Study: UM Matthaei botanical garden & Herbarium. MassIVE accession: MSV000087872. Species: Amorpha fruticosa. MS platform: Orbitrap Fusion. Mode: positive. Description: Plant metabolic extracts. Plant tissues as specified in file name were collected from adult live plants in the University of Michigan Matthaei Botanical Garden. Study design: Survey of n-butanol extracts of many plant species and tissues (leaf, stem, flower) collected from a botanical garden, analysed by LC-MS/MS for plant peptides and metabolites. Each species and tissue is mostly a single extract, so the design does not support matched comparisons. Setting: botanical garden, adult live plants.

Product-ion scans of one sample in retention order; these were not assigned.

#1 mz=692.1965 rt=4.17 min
299.055:100|437.086:64|449.087:16|589.132:11

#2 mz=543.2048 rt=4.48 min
543.199:100|335.094:40|209.117:17|137.060:13|138.063:6|181.086:4|286.946:3|227.129:3|236.108:3|85.029:2

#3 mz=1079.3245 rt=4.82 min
305.102:100|177.055:75|323.112:50|303.050:28|231.065:11|85.029:9|137.060:9|129.055:5|247.060:4|287.090:3|111.044:3|625.155:2

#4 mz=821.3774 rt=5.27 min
821.377:100|431.187:19|413.178:13|543.241:12|561.249:11|283.115:10|691.311:7|301.124:6|789.230:5|523.963:5|236.272:5|353.390:4|70.005:4|90.917:4

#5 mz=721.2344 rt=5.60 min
179.070:100|439.138:46|505.150:30|493.149:25|427.138:16|469.149:16|523.159:11|451.139:8|85.029:2|517.150:2

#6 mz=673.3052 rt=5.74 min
673.302:100|429.172:14|485.198:11|511.252:6|670.437:3|267.118:3|296.351:3|199.991:3|451.541:3|159.116:2|84.117:2

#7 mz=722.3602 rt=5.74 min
363.217:100|289.180:24|159.080:11|720.146:8|718.891:7|271.170:6|714.359:6|489.759:6|550.213:6|473.005:6|106.043:6|97.976:5

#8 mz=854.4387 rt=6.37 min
285.170:100|495.295:86|267.159:84|477.285:30|747.240:10|147.117:10|165.127:10|229.144:8|495.226:7|491.769:4|557.011:3|116.018:3|123.117:3|268.309:3|461.294:3|133.831:3|61.935:3

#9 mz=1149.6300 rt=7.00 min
552.499:100|162.076:15|261.037:12|298.272:8|534.489:7|598.138:5|280.263:5|262.254:2|1149.620:2|589.536:2

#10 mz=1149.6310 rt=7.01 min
552.499:100|261.037:16|162.076:14|298.274:7|598.139:5|534.489:5|280.264:4|262.253:4|1149.628:2

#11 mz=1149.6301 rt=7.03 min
552.499:100|162.076:12|261.037:12|598.139:6|280.264:5|534.488:5|298.274:4|262.253:3|747.478:2|747.362:2

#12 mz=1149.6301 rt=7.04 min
552.499:100|261.037:14|162.076:12|280.264:7|298.273:6|598.137:5|534.488:5|262.253:3|747.436:3|1149.642:2

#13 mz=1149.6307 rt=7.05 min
552.498:100|261.037:12|162.076:12|298.275:7|534.489:5|280.263:5|598.139:5|262.253:3|747.405:3

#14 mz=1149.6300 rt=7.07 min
552.499:100|162.076:15|261.037:11|298.274:7|598.137:5|280.263:4|534.489:4|262.251:3|747.487:2

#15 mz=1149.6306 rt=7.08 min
552.499:100|162.076:14|261.037:13|298.274:7|598.134:5|280.263:5|534.489:4|1149.617:3|262.253:3|747.489:2

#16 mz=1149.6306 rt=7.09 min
552.499:100|162.076:16|261.037:12|598.137:6|298.274:6|534.488:4|280.264:4|747.415:3|1149.628:2|263.236:2

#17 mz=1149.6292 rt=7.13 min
552.499:100|162.076:15|261.038:12|298.274:7|598.136:6|280.263:4|534.487:4|262.252:3|1149.625:2

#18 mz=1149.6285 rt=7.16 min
552.499:100|261.037:12|162.076:12|298.274:8|598.137:6|534.490:5|280.263:4|1149.617:3|262.252:2

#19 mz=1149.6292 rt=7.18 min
552.498:100|261.037:14|162.076:14|298.275:6|598.136:6|534.487:6|280.262:5|746.100:3|262.252:3|1149.627:2

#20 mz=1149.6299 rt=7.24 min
552.499:100|162.076:14|261.037:14|598.139:6|298.273:6|280.263:5|534.488:5|262.253:2|1149.626:2

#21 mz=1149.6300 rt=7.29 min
552.499:100|162.076:15|261.037:13|298.274:8|598.137:6|534.488:6|280.263:6|262.254:3

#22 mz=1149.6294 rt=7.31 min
552.498:100|261.037:15|162.076:15|298.274:7|280.263:5|598.137:5|534.486:5|262.253:2

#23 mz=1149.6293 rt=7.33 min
552.498:100|162.076:15|261.037:13|298.273:6|534.487:6|598.137:6|280.264:5|262.253:3

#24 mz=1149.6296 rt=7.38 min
552.498:100|162.076:15|261.037:14|298.274:6|280.263:5|534.489:5|598.138:5|262.253:3

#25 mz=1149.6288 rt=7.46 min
552.498:100|162.076:13|261.037:13|598.136:6|298.275:6|534.486:5|280.263:5|262.252:3

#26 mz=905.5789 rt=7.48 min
627.282:100|905.577:78|567.260:54|626.273:42|609.251:5|746.153:5|595.255:5|82.906:4|549.926:4|184.073:4|456.999:3|372.172:3|499.983:3|86.911:3

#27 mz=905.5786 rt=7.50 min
627.281:100|905.576:81|567.261:50|626.272:41|609.242:3|147.117:3|82.910:3|184.072:3|251.881:2|95.086:2|131.055:2|266.083:2

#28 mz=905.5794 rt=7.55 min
627.282:100|905.575:80|567.260:50|626.273:43|595.254:6|609.242:5|887.553:4|599.278:3|747.418:3|95.086:3|566.248:3|608.246:2|549.208:2|539.242:2|184.074:2|753.871:2|109.101:2

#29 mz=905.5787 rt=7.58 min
627.281:100|905.575:73|567.260:53|626.273:46|609.240:7|184.073:4|887.550:3|566.244:3|608.258:3|595.256:2

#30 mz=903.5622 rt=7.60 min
903.554:100|625.265:90|607.254:37|885.549:28|565.245:19|624.255:18|537.249:16|538.257:9|606.247:9|547.234:8|593.238:7|591.259:7|503.245:7|597.272:6|581.277:6|564.234:5|609.274:5|623.248:5|549.245:3|575.228:2|825.518:2|521.253:2|563.227:2|517.183:2|875.550:2

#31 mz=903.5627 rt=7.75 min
903.556:100|625.264:88|607.254:41|885.550:31|565.244:18|624.254:17|537.250:14|538.257:10|547.234:9|606.246:9|593.236:6|597.271:6|591.259:6|581.274:6|503.245:5|609.270:4|623.247:4|575.229:4|564.231:3|521.255:3|875.564:2

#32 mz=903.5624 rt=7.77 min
903.557:100|625.265:87|607.255:39|885.551:29|565.244:18|624.255:16|537.249:15|538.257:10|547.234:8|606.246:8|581.276:7|597.272:6|593.238:6|591.262:5|609.269:4|503.244:4|564.234:3|623.249:3|575.227:3|521.255:3|608.263:2|531.240:2

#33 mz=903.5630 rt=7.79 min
903.557:100|625.265:85|607.254:40|885.550:28|565.244:19|624.254:16|537.250:15|538.257:12|547.234:9|606.246:8|581.275:6|597.271:6|593.237:6|609.271:5|503.244:5|591.261:5|564.232:3|623.248:3|521.256:3|575.228:3|875.569:2|517.183:2

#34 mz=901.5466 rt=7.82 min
623.249:100|901.540:66|563.228:38|605.239:27|622.241:16|545.219:7|591.220:7|607.255:7|883.536:7|547.234:6|573.213:5|873.551:5|595.260:2|625.264:2|529.224:2

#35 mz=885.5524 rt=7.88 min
607.255:100|885.545:75|547.234:60|606.247:20|857.555:8|579.260:7|609.271:6|591.258:3|593.273:3|575.231:2|546.223:2

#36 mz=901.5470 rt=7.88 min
623.249:100|901.541:66|563.229:36|605.239:26|622.241:17|607.256:7|545.218:7|591.221:7|883.534:6|547.234:6|873.551:5|573.214:5|841.527:2|625.265:2|529.222:2

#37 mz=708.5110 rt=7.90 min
551.328:100|495.266:99|607.391:90|663.453:67|439.202:13|708.517:8|184.073:6|109.101:5|81.070:5|95.086:5|133.102:4|93.070:3|121.101:3|59.050:3|187.148:3|107.086:2|137.133:2|135.117:2|409.256:2|57.071:2|690.648:2|119.085:2

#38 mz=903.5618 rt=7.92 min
903.558:100|625.265:85|607.255:39|885.551:30|565.244:21|624.255:17|537.250:17|538.257:12|547.233:9|606.246:8|581.276:6|591.260:6|593.237:5|597.270:5|609.270:5|503.244:5|521.255:3|575.227:3|623.247:3|564.234:3|549.248:2|875.565:2|608.261:2

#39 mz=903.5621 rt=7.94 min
903.557:100|625.265:86|607.254:39|885.551:30|565.244:19|537.250:17|624.255:14|538.257:12|547.233:9|606.246:9|581.277:7|593.237:6|597.270:6|591.261:6|503.244:5|609.270:5|575.227:3|564.231:3|521.255:3|623.248:3|589.241:2|799.553:2|875.564:2|608.261:2

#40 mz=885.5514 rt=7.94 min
607.255:100|885.546:75|547.234:58|606.247:23|857.556:8|579.260:5|609.269:4|593.277:3|591.261:3|575.229:3|546.229:2

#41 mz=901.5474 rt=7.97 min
623.249:100|901.540:72|563.229:38|605.239:27|622.241:17|883.536:8|607.255:8|545.219:8|591.221:7|547.234:6|573.212:5|873.550:4|529.221:3|595.256:3|841.515:3|562.218:2|823.516:2

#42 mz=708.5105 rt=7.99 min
551.328:100|495.266:95|607.391:92|663.454:56|439.201:13|109.102:4|708.521:4|81.070:4|57.071:4|95.086:3|93.070:3|107.086:3|59.050:2

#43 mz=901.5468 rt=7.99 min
623.249:100|901.540:71|563.228:38|605.239:28|622.241:17|607.256:8|883.535:8|545.219:8|591.220:6|547.233:6|573.214:5|873.550:5|529.224:3|841.524:2|823.516:2|595.256:2|562.218:2

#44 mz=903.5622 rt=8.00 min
903.558:100|625.265:83|607.255:37|885.551:32|565.244:19|537.250:15|624.255:15|538.257:12|547.234:9|606.246:8|581.276:6|591.260:5|503.244:5|593.237:5|597.272:4|609.270:4|521.255:4|575.227:3|564.232:3|623.247:3|589.246:2|608.261:2|531.241:2

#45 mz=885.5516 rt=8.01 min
607.255:100|885.546:82|547.234:60|606.246:22|857.556:7|579.261:6|609.272:4|575.229:3|546.226:3|591.262:3|593.277:3

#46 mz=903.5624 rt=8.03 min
903.557:100|625.265:83|607.255:39|885.551:32|565.244:19|537.250:17|624.255:14|538.257:13|547.233:9|606.246:8|581.276:7|591.260:6|503.243:5|593.235:5|609.271:5|597.272:4|521.257:3|575.226:3|623.248:3|564.232:3|549.249:2|566.249:2|531.240:2

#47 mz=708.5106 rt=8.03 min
551.329:100|495.266:87|607.391:82|663.453:56|439.203:12|57.071:3|95.086:3|109.102:3|135.117:2|93.070:2|59.050:2

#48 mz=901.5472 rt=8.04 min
623.250:100|901.540:74|563.229:39|605.240:25|622.241:17|883.533:9|545.218:8|607.255:7|591.221:6|547.234:6|573.212:5|873.549:4|562.218:3|529.223:3|851.517:2|841.524:2|609.270:2

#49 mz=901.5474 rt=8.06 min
623.249:100|901.539:74|563.229:41|605.239:31|622.241:19|883.533:10|607.254:8|545.218:8|591.221:7|547.233:6|573.214:5|873.549:4|823.513:3|529.223:3|562.221:3|841.525:3|851.510:3|621.236:2|625.269:2

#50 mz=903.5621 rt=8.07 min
903.558:100|625.265:78|607.255:37|885.551:30|565.245:19|537.250:16|538.257:15|624.255:13|547.234:9|581.276:7|606.246:7|591.260:6|503.243:5|609.271:5|593.238:5|521.257:4|597.271:4|575.224:3|564.233:3|623.248:2|816.552:2|608.262:2|799.552:2|531.239:2|589.245:2|549.250:2|566.250:2|875.562:2

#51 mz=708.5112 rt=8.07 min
551.328:100|607.391:89|495.266:88|663.454:58|439.204:11|95.086:2|81.070:2|57.071:2
